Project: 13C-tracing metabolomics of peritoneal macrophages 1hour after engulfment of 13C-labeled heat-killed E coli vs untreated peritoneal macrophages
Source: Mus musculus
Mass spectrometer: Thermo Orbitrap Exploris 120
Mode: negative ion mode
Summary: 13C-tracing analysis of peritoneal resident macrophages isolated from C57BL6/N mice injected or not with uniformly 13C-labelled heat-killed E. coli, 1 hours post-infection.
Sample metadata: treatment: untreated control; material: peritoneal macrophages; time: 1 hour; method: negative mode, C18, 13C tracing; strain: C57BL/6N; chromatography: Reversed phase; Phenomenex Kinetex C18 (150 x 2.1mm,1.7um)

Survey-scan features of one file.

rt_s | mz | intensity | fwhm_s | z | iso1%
223 | 240.081 | 1.2e5 | 2 | - | -
223 | 830.474 | 1.1e5 | 1 | - | -
223 | 97.328 | 1.1e5 | 6 | - | -
223 | 417.322 | 1.1e5 | 2 | - | -
223 | 225.113 | 1.1e5 | 3 | - | -
223 | 766.516 | 1.0e5 | 10 | - | -
223 | 299.187 | 9.3e4 | 5 | - | -
223 | 792.576 | 7.9e5 | 3 | 1 | 50
223 | 617.482 | 7.9e5 | 2 | 1 | 37
223 | 375.070 | 6.7e5 | 3 | - | -
223 | 687.578 | 6.5e5 | 1 | 1 | 47
223 | 593.373 | 6.2e5 | 5 | - | -
223 | 737.537 | 5.0e5 | 5 | - | -
223 | 449.295 | 4.5e5 | 4 | - | -
223 | 134.047 | 4.5e5 | 3 | - | -
223 | 425.186 | 4.1e5 | 5 | - | -
223 | 365.164 | 3.8e5 | 5 | - | -
223 | 846.623 | 3.0e5 | 3 | 1 | 50
223 | 579.358 | 2.8e5 | 1 | - | -
223 | 389.292 | 2.5e5 | 2 | - | -
223 | 399.114 | 2.4e5 | 2 | - | -
223 | 281.249 | 2.3e5 | 9 | - | -
223 | 842.591 | 2.3e5 | 3 | - | -
223 | 547.422 | 1.9e5 | 5 | - | -
223 | 403.289 | 1.8e5 | 5 | - | -
223 | 255.197 | 1.6e5 | 6 | - | -
223 | 852.612 | 1.6e5 | 3 | 1 | 52
223 | 339.093 | 1.6e5 | 2 | - | -
223 | 347.171 | 1.5e5 | 5 | - | -
223 | 830.592 | 1.5e5 | 3 | - | -
223 | 373.187 | 1.5e5 | 6 | - | -
223 | 826.560 | 1.4e5 | 2 | - | -
223 | 179.056 | 1.4e5 | 2 | - | -
223 | 171.048 | 1.3e5 | 11 | - | -
223 | 343.177 | 1.3e5 | 7 | - | -
223 | 383.317 | 9.6e4 | 2 | - | -
224 | 790.560 | 6.5e5 | 2 | 1 | 43
224 | 377.086 | 5.0e5 | 2 | - | -
224 | 840.576 | 3.8e5 | 3 | 1 | 57
224 | 804.576 | 3.8e5 | 4 | 1 | 53
